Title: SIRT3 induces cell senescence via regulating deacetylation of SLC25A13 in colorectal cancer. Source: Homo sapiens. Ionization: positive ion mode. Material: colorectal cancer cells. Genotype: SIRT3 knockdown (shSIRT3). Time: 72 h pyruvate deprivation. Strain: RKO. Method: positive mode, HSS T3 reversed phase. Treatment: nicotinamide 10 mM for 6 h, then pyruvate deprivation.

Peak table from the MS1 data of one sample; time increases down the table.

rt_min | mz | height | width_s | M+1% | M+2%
10.18 | 112.0177 | 4.8e6 | 31 | - | -
10.18 | 112.5194 | 4.5e5 | 12 | - | -
10.18 | 585.3346 | 4.4e5 | 4 | - | -
10.18 | 705.2182 | 3.3e5 | 7 | - | -
10.20 | 178.0346 | 1.7e6 | 5 | - | -
10.20 | 81.0531 | 4.2e5 | 129 | - | -
10.20 | 88.0217 | 4.1e5 | 4 | - | -
10.20 | 350.3036 | 3.9e5 | 9 | - | -
10.21 | 296.2547 | 1.1e6 | 5 | - | -
10.21 | 714.8040 | 7.9e5 | 6 | - | -
10.21 | 98.0136 | 7.4e5 | 69 | - | -
10.21 | 117.9592 | 3.9e5 | 109 | - | -
10.23 | 260.1669 | 1.5e6 | 5 | - | -
10.23 | 110.5215 | 1.1e6 | 9 | - | -
10.23 | 256.2625 | 9.5e5 | 6 | - | -
10.23 | 769.0540 | 7.3e5 | 9 | - | -
10.25 | 528.2346 | 1.8e6 | 6 | 42 | -
10.25 | 301.2833 | 8.2e5 | 8 | - | -
10.25 | 309.1444 | 3.8e5 | 11 | - | -
10.25 | 139.0747 | 3.7e5 | 94 | - | -
10.26 | 334.2932 | 2.5e6 | 5 | - | -
10.26 | 604.3228 | 7.9e5 | 16 | - | -
10.26 | 466.1985 | 6.6e5 | 5 | - | -
10.26 | 406.3504 | 4.9e5 | 4 | - | -
10.28 | 362.3243 | 1.8e6 | 5 | 22 | -
10.28 | 94.0452 | 6.5e5 | 90 | - | -
10.28 | 242.2465 | 4.6e5 | 5 | - | -
10.28 | 714.8886 | 4.3e5 | 7 | - | -
10.28 | 79.0419 | 3.8e5 | 79 | - | -
10.29 | 182.1167 | 1.5e6 | 8 | - | -
10.29 | 228.1218 | 1.2e6 | 8 | - | -
10.29 | 839.8580 | 9.1e5 | 10 | - | -
10.29 | 624.3919 | 4.6e5 | 4 | - | -
10.29 | 280.1420 | 3.8e5 | 6 | - | -
10.29 | 96.8414 | 3.1e5 | 6 | - | -
10.29 | 460.1903 | 3.1e5 | 8 | - | -
10.31 | 186.2207 | 4.7e6 | 5 | 14 | -
10.31 | 265.0957 | 2.0e6 | 6 | 18 | -
10.31 | 839.6572 | 9.6e5 | 9 | - | -
10.31 | 840.0575 | 5.5e5 | 6 | - | -
